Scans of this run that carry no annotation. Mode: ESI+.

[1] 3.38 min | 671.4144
    120.050:6%
    195.091:4%
    217.114:10%
    245.111:13%
    279.156:10%
    342.170:5%
    360.182:8%
    376.215:22%
    377.218:5%
    473.271:100%
    474.274:32%
    475.276:5%

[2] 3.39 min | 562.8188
    70.026:9%
    120.050:12%
    171.125:41%
    172.128:5%
    195.091:5%
    199.087:7%
    199.123:44%
    200.126:6%
    217.114:10%
    227.084:10%
    245.096:100%
    246.100:15%
    342.171:26%
    343.173:7%
    344.171:10%
    358.203:8%
    427.264:11%
    455.260:26%
    456.263:9%
    472.288:13%
    486.266:8%
    555.328:9%

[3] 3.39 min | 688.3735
    70.026:13%
    116.039:24%
    155.055:8%
    169.109:100%
    170.113:11%
    197.107:28%
    229.137:7%
    263.123:8%
    310.200:7%
    338.124:61%
    339.128:13%
    409.201:56%
    410.204:14%
    437.197:71%
    438.200:20%
    550.284:15%
    568.334:14%
    568.834:10%
    573.314:12%
    574.319:7%
    607.306:7%
    683.398:7%

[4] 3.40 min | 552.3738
    70.026:12%
    86.060:7%
    183.126:42%
    184.130:6%
    211.124:51%
    212.127:8%
    229.136:100%
    230.139:15%
    306.205:4%
    324.216:9%
    342.228:5%
    552.373:7%

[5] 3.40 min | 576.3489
    70.026:18%
    86.060:36%
    155.055:16%
    183.126:33%
    211.124:24%
    231.152:52%
    331.183:9%
    342.193:20%
    342.694:8%
    356.190:14%
    390.721:46%
    391.223:23%
    404.719:100%
    405.221:59%
    405.721:16%
    410.244:14%
    447.265:31%
    447.767:21%
    461.263:27%
    461.764:18%
    517.807:10%
    518.309:9%

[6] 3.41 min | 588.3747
    70.026:13%
    86.060:22%
    120.050:28%
    183.126:66%
    184.129:7%
    199.159:13%
    211.124:63%
    212.127:8%
    217.114:73%
    218.117:11%
    227.156:8%
    231.152:19%
    245.111:100%
    246.114:19%
    324.216:19%
    358.203:50%
    359.205:13%
    441.301:15%
    443.297:14%
    471.291:18%
    472.295:7%
    588.374:21%

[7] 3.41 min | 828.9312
    115.055:5%
    209.072:4%
    226.100:16%
    244.112:25%
    245.113:5%
    323.160:7%
    341.171:100%
    342.174:20%
    395.221:7%
    406.201:7%
    434.197:21%
    435.201:5%
    436.250:7%
    488.247:6%
    526.267:12%
    531.254:9%
    616.346:6%
    644.341:11%
    645.344:10%
    673.339:24%
    674.342:10%

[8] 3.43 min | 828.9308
    115.055:4%
    209.072:4%
    226.100:16%
    244.112:25%
    245.113:5%
    323.160:6%
    341.171:100%
    342.174:19%
    395.221:7%
    406.202:7%
    434.198:21%
    435.201:5%
    436.249:7%
    488.247:5%
    526.267:11%
    531.254:9%
    616.346:6%
    644.341:11%
    645.343:11%
    673.339:24%
    674.343:10%

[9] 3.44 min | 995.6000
    199.123:5%
    342.171:11%
    455.260:15%
    456.264:4%
    555.329:4%
    583.323:29%
    584.326:9%
    601.335:5%
    682.393:7%
    698.390:100%
    699.393:37%
    700.395:10%
    752.474:15%
    753.477:7%
    797.460:9%
    880.535:23%
    881.538:12%
    995.599:30%

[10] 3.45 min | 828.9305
    115.055:5%
    209.072:5%
    226.100:18%
    244.112:27%
    245.113:5%
    323.160:7%
    341.171:100%
    342.174:19%
    395.221:7%
    406.201:8%
    434.197:21%
    435.201:5%
    436.249:7%
    488.246:5%
    526.267:13%
    531.254:9%
    616.345:6%
    644.341:10%
    645.343:10%
    673.339:23%
    674.342:9%

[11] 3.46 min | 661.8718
    70.026:5%
    86.060:5%
    148.034:5%
    197.107:5%
    245.096:100%
    246.099:14%
    296.184:5%
    298.163:11%
    342.171:8%
    355.151:5%
    397.237:16%
    398.240:4%
    455.260:9%
    472.287:4%
    496.309:18%
    497.313:5%
    583.323:20%
    584.325:8%
    593.366:4%

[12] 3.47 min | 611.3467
    70.026:11%
    86.060:10%
    120.050:10%
    169.109:15%
    183.126:6%
    197.107:20%
    209.072:5%
    217.114:5%
    229.136:14%
    245.096:100%
    246.100:12%
    263.122:7%
    296.184:21%
    342.171:13%
    355.149:5%
    395.257:10%
    427.264:5%
    455.260:12%
    472.288:5%
    492.313:6%
    583.323:17%
    584.323:7%

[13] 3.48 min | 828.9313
    115.055:5%
    209.072:5%
    226.100:17%
    244.112:27%
    245.113:5%
    323.160:6%
    341.171:100%
    342.174:19%
    395.222:7%
    406.201:7%
    434.198:21%
    435.200:5%
    436.251:6%
    488.246:5%
    526.268:11%
    531.254:8%
    616.345:6%
    644.341:10%
    645.344:9%
    673.339:22%
    674.342:8%

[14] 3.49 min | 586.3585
    70.026:14%
    86.060:9%
    120.050:6%
    155.055:4%
    169.109:5%
    183.126:44%
    184.130:6%
    197.106:5%
    211.124:56%
    212.127:8%
    217.114:4%
    245.111:5%
    263.123:100%
    264.126:20%
    324.216:9%
    376.213:7%
    586.358:8%

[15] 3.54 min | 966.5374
    263.124:15%
    360.182:100%
    361.185:21%
    381.205:5%
    409.201:16%
    480.278:5%
    508.274:21%
    509.277:5%
    607.345:8%

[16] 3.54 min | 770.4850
    199.123:8%
    245.112:6%
    279.156:5%
    342.171:4%
    360.182:5%
    376.215:14%
    473.272:100%
    474.275:29%
    475.277:5%
    572.343:5%

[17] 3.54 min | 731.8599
    70.026:9%
    166.061:11%
    169.109:24%
    197.107:21%
    209.072:5%
    217.114:15%
    226.136:22%
    231.152:7%
    263.123:100%
    264.127:18%
    310.201:6%
    326.159:5%
    340.122:10%
    510.799:6%
    559.327:10%
    559.831:5%
    615.870:11%
    616.372:6%
    672.415:6%
    672.916:5%
    714.384:14%
    715.387:6%

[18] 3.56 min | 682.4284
    86.060:56%
    183.126:45%
    185.142:92%
    211.124:57%
    213.140:47%
    231.152:100%
    324.216:27%
    404.720:29%
    441.301:49%
    461.264:33%
    461.765:19%
    462.270:24%
    510.800:83%
    511.301:50%
    511.803:21%
    517.807:19%
    553.346:20%
    567.343:48%
    567.845:38%
    568.346:19%
    623.886:25%
    624.389:22%

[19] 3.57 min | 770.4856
    171.125:4%
    197.106:4%
    199.123:9%
    217.114:4%
    245.111:7%
    279.156:5%
    342.171:5%
    360.182:6%
    376.214:15%
    473.271:100%
    474.274:31%
    475.277:5%
    572.341:5%

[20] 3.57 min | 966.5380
    197.107:4%
    296.184:4%
    298.163:9%
    360.182:22%
    361.185:5%
    376.214:5%
    397.237:22%
    398.240:4%
    468.313:5%
    473.271:100%
    474.274:26%
    478.298:4%
    496.309:27%
    497.312:7%
    572.343:6%

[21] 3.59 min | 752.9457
    263.124:34%
    264.127:6%
    360.182:100%
    361.185:25%
    638.353:5%
    751.439:6%

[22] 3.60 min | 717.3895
    169.109:22%
    197.107:7%
    245.096:100%
    246.099:14%
    292.116:7%
    310.127:18%
    342.171:14%
    381.205:30%
    382.208:7%
    409.201:59%
    410.204:15%
    427.264:6%
    455.260:18%
    472.287:8%
    480.277:15%
    508.273:53%
    509.276:16%
    555.329:7%
    583.323:55%
    584.326:22%
    607.345:16%
    682.395:8%

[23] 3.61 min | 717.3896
    169.109:23%
    189.065:7%
    197.107:7%
    245.096:100%
    246.099:12%
    292.116:7%
    296.184:7%
    310.128:19%
    342.171:14%
    381.205:30%
    409.201:60%
    410.204:14%
    455.260:19%
    472.288:8%
    480.278:15%
    508.273:49%
    509.276:17%
    555.328:8%
    583.323:54%
    584.326:22%
    607.345:15%
    682.394:7%

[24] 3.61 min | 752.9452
    263.123:33%
    264.126:6%
    360.182:100%
    361.185:24%
    638.354:4%
    751.438:6%

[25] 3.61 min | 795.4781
    86.060:43%
    183.126:35%
    189.065:36%
    199.087:27%
    209.071:28%
    211.124:47%
    227.084:29%
    231.152:78%
    280.151:49%
    308.148:24%
    324.216:23%
    326.160:36%
    393.241:39%
    421.238:26%
    439.250:31%
    441.302:55%
    478.262:26%
    566.319:21%
    680.393:29%
    680.895:24%
    736.937:22%
    795.476:100%

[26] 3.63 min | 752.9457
    263.123:37%
    264.127:6%
    360.182:100%
    361.185:25%
    638.352:4%
    751.439:6%

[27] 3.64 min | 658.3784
    70.026:11%
    86.060:6%
    120.050:12%
    169.109:8%
    183.127:8%
    197.107:7%
    211.124:9%
    217.114:8%
    245.097:100%
    246.100:13%
    308.184:7%
    342.171:25%
    358.203:6%
    427.265:11%
    455.260:22%
    456.262:7%
    472.287:10%
    486.268:7%
    555.328:6%
    583.323:38%
    584.325:15%
    638.354:8%

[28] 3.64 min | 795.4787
    70.026:32%
    86.060:53%
    169.109:33%
    183.126:61%
    189.065:79%
    199.087:40%
    209.071:35%
    211.124:62%
    227.084:37%
    231.152:93%
    263.123:37%
    280.151:58%
    324.218:33%
    326.159:48%
    360.181:33%
    393.243:46%
    421.239:30%
    439.249:38%
    441.301:69%
    478.263:33%
    680.391:34%
    795.478:100%

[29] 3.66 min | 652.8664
    116.039:42%
    169.109:60%
    197.107:19%
    226.100:20%
    227.084:25%
    245.108:19%
    292.116:18%
    296.183:15%
    310.128:44%
    342.171:43%
    381.205:58%
    409.201:100%
    410.204:24%
    427.263:18%
    455.260:47%
    456.264:14%
    480.277:22%
    508.273:69%
    509.276:22%
    583.323:67%
    584.325:25%
    607.344:20%

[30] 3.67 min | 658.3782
    70.026:12%
    86.061:6%
    120.050:13%
    169.109:9%
    183.127:8%
    195.091:7%
    197.107:9%
    211.124:10%
    217.114:10%
    245.096:100%
    246.100:12%
    308.184:7%
    342.171:26%
    358.202:7%
    427.265:9%
    455.260:19%
    456.266:6%
    472.287:9%
    583.323:36%
    584.325:13%
    638.352:9%
    650.387:6%

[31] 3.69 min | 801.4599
    70.026:11%
    169.109:70%
    183.127:36%
    189.065:17%
    197.107:16%
    211.124:32%
    310.202:9%
    338.124:54%
    339.128:10%
    342.228:68%
    343.231:15%
    409.201:60%
    410.204:15%
    437.197:100%
    438.200:25%
    550.285:32%
    551.288:11%
    607.310:15%
    681.422:12%
    681.922:10%
    711.398:7%
    799.486:11%

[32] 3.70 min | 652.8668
    70.026:64%
    86.060:54%
    116.039:93%
    120.050:53%
    169.109:97%
    189.065:56%
    197.107:37%
    226.098:31%
    227.084:60%
    229.136:60%
    244.112:96%
    245.100:54%
    296.184:30%
    310.127:55%
    342.171:82%
    381.204:63%
    409.200:100%
    427.264:32%
    455.260:75%
    508.274:87%
    583.320:85%
    584.312:54%

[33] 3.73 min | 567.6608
    70.026:19%
    86.060:27%
    118.055:15%
    169.109:100%
    170.112:11%
    183.126:16%
    197.107:28%
    211.123:11%
    231.152:27%
    241.064:11%
    338.124:41%
    339.126:8%
    388.734:8%
    404.719:12%
    409.201:33%
    410.204:7%
    437.197:36%
    438.200:11%
    496.801:7%
    510.799:19%
    511.302:11%
    550.284:8%

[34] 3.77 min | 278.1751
    91.019:45%
    105.037:50%
    115.023:14%
    117.039:60%
    129.040:23%
    141.042:9%
    155.059:37%
    178.054:31%
    179.062:36%
    191.063:100%
    192.069:26%
    193.079:15%
    203.065:32%
    204.072:33%
    205.080:54%
    206.084:8%
    217.081:12%
    218.089:66%
    219.093:10%
    233.114:65%
    234.118:10%
    278.175:29%

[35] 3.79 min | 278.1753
    91.019:49%
    105.037:54%
    115.023:15%
    117.039:65%
    129.040:28%
    141.042:11%
    155.059:42%
    178.054:31%
    179.062:37%
    191.063:100%
    192.068:26%
    193.078:16%
    203.065:31%
    204.072:36%
    205.080:56%
    217.081:11%
    218.089:74%
    219.093:12%
    233.114:72%
    234.117:11%
    251.065:20%
    278.175:32%

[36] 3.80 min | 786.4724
    70.026:21%
    86.060:51%
    183.126:60%
    189.064:21%
    211.124:63%
    231.152:100%
    232.155:17%
    280.151:28%
    308.148:16%
    324.217:32%
    393.242:44%
    421.238:35%
    441.301:69%
    442.304:21%
    478.261:44%
    552.319:18%
    552.823:20%
    566.318:32%
    566.820:21%
    614.845:24%
    615.346:24%
    671.386:20%

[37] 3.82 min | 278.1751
    91.019:47%
    105.037:56%
    115.023:14%
    117.039:69%
    129.041:24%
    155.059:40%
    178.054:33%
    179.062:39%
    191.063:100%
    192.069:29%
    193.078:17%
    203.064:36%
    204.071:33%
    205.080:65%
    206.083:10%
    217.081:12%
    218.089:75%
    219.093:10%
    233.114:72%
    234.117:11%
    251.065:15%
    278.175:29%

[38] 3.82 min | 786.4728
    70.026:30%
    86.060:63%
    183.127:67%
    189.065:57%
    209.072:20%
    211.123:72%
    229.136:20%
    231.152:100%
    263.125:24%
    280.151:26%
    324.216:29%
    360.182:34%
    393.242:49%
    421.237:42%
    441.301:66%
    478.261:39%
    552.318:22%
    566.318:31%
    566.818:26%
    614.843:24%
    615.344:18%
    782.890:20%

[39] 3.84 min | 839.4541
    169.109:22%
    197.107:8%
    227.083:25%
    263.127:12%
    296.184:8%
    310.127:22%
    340.176:13%
    342.171:10%
    381.205:36%
    409.201:88%
    410.204:21%
    455.260:15%
    480.277:23%
    489.234:32%
    490.238:9%
    508.273:100%
    509.276:29%
    583.323:55%
    584.326:20%
    607.344:38%
    608.347:14%
    809.423:12%

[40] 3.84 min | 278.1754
    91.019:55%
    105.037:56%
    115.023:18%
    117.039:67%
    129.040:20%
    155.060:47%
    178.053:29%
    179.062:34%
    191.063:100%
    192.070:27%
    193.078:14%
    203.064:29%
    204.072:27%
    205.057:18%
    205.079:53%
    217.081:18%
    218.090:72%
    233.053:18%
    233.114:68%
    234.117:12%
    251.065:56%
    278.175:30%

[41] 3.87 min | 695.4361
    70.026:14%
    86.060:30%
    112.080:32%
    183.127:27%
    183.163:11%
    189.065:18%
    211.124:27%
    211.161:100%
    212.163:20%
    229.136:18%
    231.152:54%
    239.158:45%
    296.184:17%
    324.216:11%
    441.302:23%
    461.278:9%
    475.279:39%
    475.782:29%
    523.808:24%
    524.308:16%
    580.349:29%
    580.853:22%

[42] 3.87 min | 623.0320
    189.065:18%
    269.921:5%
    287.934:5%
    289.929:6%
    290.914:4%
    331.943:13%
    351.949:9%
    353.945:5%
    373.955:4%
    393.962:21%
    395.958:5%
    413.970:14%
    415.965:13%
    455.982:19%
    457.979:6%
    475.989:23%
    477.985:38%
    540.004:100%
    541.006:9%
    558.014:33%
    623.032:90%

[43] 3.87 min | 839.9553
    86.060:15%
    120.050:15%
    169.109:26%
    189.064:32%
    227.084:32%
    263.125:24%
    296.182:13%
    310.127:25%
    340.175:15%
    360.181:15%
    381.204:37%
    409.201:96%
    410.202:20%
    455.260:14%
    480.276:29%
    489.233:30%
    508.273:100%
    509.275:30%
    583.322:44%
    584.315:24%
    607.344:51%
    608.345:13%

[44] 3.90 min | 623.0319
    189.065:11%
    287.934:5%
    289.929:6%
    290.913:5%
    331.943:12%
    333.940:4%
    351.949:9%
    393.962:21%
    413.969:14%
    415.966:13%
    455.982:19%
    457.978:4%
    475.988:20%
    477.985:37%
    540.004:100%
    541.007:9%
    558.015:30%
    623.031:86%

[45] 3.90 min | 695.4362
    70.026:23%
    86.060:54%
    112.080:32%
    120.050:17%
    129.072:19%
    183.127:24%
    189.064:50%
    211.124:35%
    211.159:100%
    229.136:48%
    231.151:47%
    239.158:47%
    259.103:15%
    296.183:21%
    441.301:17%
    475.278:39%
    475.779:24%
    523.808:24%
    580.350:32%
    580.852:21%
    588.311:17%
    588.810:15%

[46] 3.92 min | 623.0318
    125.961:4%
    189.064:7%
    269.922:5%
    287.934:5%
    289.929:9%
    290.912:5%
    329.947:4%
    331.942:14%
    351.950:10%
    353.946:5%
    373.955:5%
    393.962:24%
    413.971:15%
    415.965:16%
    455.983:21%
    457.976:7%
    475.988:24%
    477.984:39%
    540.003:100%
    541.006:10%
    558.014:36%
    623.031:95%

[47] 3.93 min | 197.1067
    70.026:37%
    72.042:10%
    98.026:39%
    100.043:15%
    110.028:6%
    111.997:6%
    116.956:6%
    122.061:5%
    124.081:41%
    124.989:6%
    132.932:4%
    134.994:4%
    137.045:11%
    141.109:13%
    150.943:5%
    152.079:5%
    153.037:11%
    154.047:100%
    155.051:6%
    169.110:35%
    180.078:6%
    197.107:35%

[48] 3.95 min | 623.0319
    86.024:4%
    171.052:5%
    189.065:26%
    269.922:5%
    289.930:7%
    290.913:4%
    331.943:12%
    351.949:9%
    353.946:4%
    393.962:23%
    395.958:5%
    413.970:16%
    415.965:15%
    455.983:22%
    457.979:6%
    475.988:23%
    477.985:38%
    478.984:4%
    540.004:100%
    541.007:9%
    558.015:32%
    623.031:89%

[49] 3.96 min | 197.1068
    70.026:52%
    72.042:9%
    98.026:40%
    98.941:20%
    99.031:6%
    100.042:7%
    105.036:5%
    111.997:6%
    124.082:42%
    124.990:8%
    132.927:5%
    141.111:20%
    148.985:5%
    152.082:10%
    153.040:16%
    154.047:100%
    155.054:9%
    165.012:5%
    169.109:32%
    195.091:6%
    197.107:44%

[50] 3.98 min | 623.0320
    189.065:13%
    269.921:5%
    287.934:5%
    289.929:8%
    291.925:5%
    331.942:13%
    333.938:5%
    351.950:8%
    353.946:5%
    373.955:4%
    393.963:25%
    395.958:4%
    413.969:15%
    415.966:15%
    455.981:22%
    457.979:6%
    475.989:24%
    477.985:37%
    540.004:100%
    541.007:11%
    558.015:32%
    623.031:90%

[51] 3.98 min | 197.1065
    70.026:38%
    72.042:21%
    98.026:40%
    98.942:8%
    100.042:8%
    118.972:5%
    124.082:49%
    124.987:7%
    127.057:5%
    136.085:4%
    141.111:13%
    146.995:5%
    148.988:4%
    153.040:18%
    154.046:100%
    155.049:13%
    169.108:29%
    195.088:6%
    197.103:40%

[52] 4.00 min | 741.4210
    227.099:11%
    231.152:5%
    255.096:51%
    256.099:9%
    283.094:100%
    284.097:19%
    380.152:83%
    381.155:21%
    465.245:8%
    493.240:20%
    494.243:7%

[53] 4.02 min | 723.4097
    70.026:18%
    86.061:16%
    110.038:11%
    120.051:19%
    129.072:22%
    136.047:12%
    155.056:16%
    169.109:12%
    171.052:24%
    183.126:12%
    189.065:57%
    227.098:16%
    229.136:18%
    255.097:73%
    283.092:100%
    284.098:18%
    342.158:12%
    370.153:15%
    380.151:77%
    381.161:21%
    493.240:13%
    573.333:15%

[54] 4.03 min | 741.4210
    86.060:4%
    183.126:5%
    211.123:5%
    227.098:13%
    231.150:5%
    255.097:51%
    256.100:9%
    283.094:100%
    284.097:17%
    380.152:79%
    381.155:21%
    465.244:8%
    493.240:17%
    494.242:7%

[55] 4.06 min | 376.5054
    86.062:5%
    110.038:4%
    120.048:8%
    129.073:7%
    130.973:14%
    148.985:8%
    167.036:23%
    185.048:55%
    186.051:9%
    195.034:7%
    211.121:6%
    213.046:37%
    214.047:7%
    223.052:5%
    224.061:4%
    225.061:4%
    312.104:9%
    330.112:100%
    331.117:28%

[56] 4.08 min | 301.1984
    73.985:17%
    81.034:6%
    83.049:5%
    84.008:4%
    87.020:48%
    88.004:21%
    95.051:59%
    96.055:5%
    97.989:7%
    98.974:18%
    109.069:12%
    116.003:27%
    133.032:82%
    134.034:4%
    151.121:19%
    169.135:9%
    186.162:100%
    187.166:10%
    238.052:4%
    239.036:4%
    281.063:8%
    284.171:10%

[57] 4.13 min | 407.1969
    70.026:4%
    84.045:4%
    110.039:4%
    120.050:7%
    121.053:3%
    136.048:3%
    164.957:4%
    166.996:2%
    169.073:3%
    170.030:3%
    195.092:2%
    197.104:4%
    206.066:3%
    211.124:5%
    263.065:3%
    317.029:2%
    335.046:4%
    351.129:18%
    352.131:3%
    405.221:3%
    405.253:3%
    407.197:100%

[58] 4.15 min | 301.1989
    68.993:5%
    73.984:7%
    87.019:17%
    88.003:8%
    95.050:20%
    96.055:6%
    98.973:4%
    109.068:4%
    113.028:100%
    116.003:7%
    133.033:27%
    186.163:16%
    239.036:5%
    281.068:6%

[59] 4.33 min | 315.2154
    67.013:7%
    73.985:31%
    81.031:8%
    83.048:9%
    87.019:33%
    88.004:32%
    95.051:22%
    97.988:8%
    98.974:9%
    109.068:28%
    116.002:24%
    129.074:6%
    130.973:14%
    133.032:100%
    134.035:8%
    148.986:9%
    165.140:9%
    183.151:8%
    200.179:75%
    202.085:6%
    205.018:15%
    223.030:9%

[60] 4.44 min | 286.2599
    88.040:3%
    95.052:3%
    113.027:8%
    130.974:7%
    156.110:3%
    197.049:2%
    198.056:2%
    241.226:6%
    256.246:26%
    257.254:3%
    286.259:100%

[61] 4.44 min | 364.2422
    58.026:6%
    84.044:7%
    86.061:10%
    110.041:8%
    120.051:16%
    129.071:10%
    130.973:29%
    148.983:15%
    156.051:6%
    166.997:8%
    197.105:10%
    211.125:8%
    220.118:6%
    364.242:100%

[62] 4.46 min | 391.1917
    86.062:8%
    105.038:7%
    110.038:8%
    129.072:10%
    130.973:9%
    148.985:14%
    176.982:7%
    195.057:6%
    197.106:21%
    198.109:6%
    211.056:26%
    227.056:9%
    282.265:6%
    303.104:6%
    335.120:17%
    359.157:35%
    360.156:7%
    374.183:66%
    375.184:21%
    376.178:6%
    389.209:15%
    391.194:100%

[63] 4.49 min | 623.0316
    125.962:5%
    269.921:5%
    289.928:7%
    290.914:5%
    291.925:5%
    329.947:5%
    331.942:14%
    333.938:5%
    351.949:10%
    353.946:5%
    373.955:6%
    393.963:26%
    413.969:17%
    415.965:15%
    455.982:22%
    457.978:7%
    475.989:24%
    477.985:40%
    540.004:100%
    541.007:11%
    558.015:35%
    623.031:85%

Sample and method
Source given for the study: Skin microbe isolates
Mass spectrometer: impact HD
Extract: SPE HLB, 100% MeOH elution
Material: culture extract of skin isolate
Setting: human skin isolate
Medium: TSB
Project: Human Skin Microbiome Isolates
Tags: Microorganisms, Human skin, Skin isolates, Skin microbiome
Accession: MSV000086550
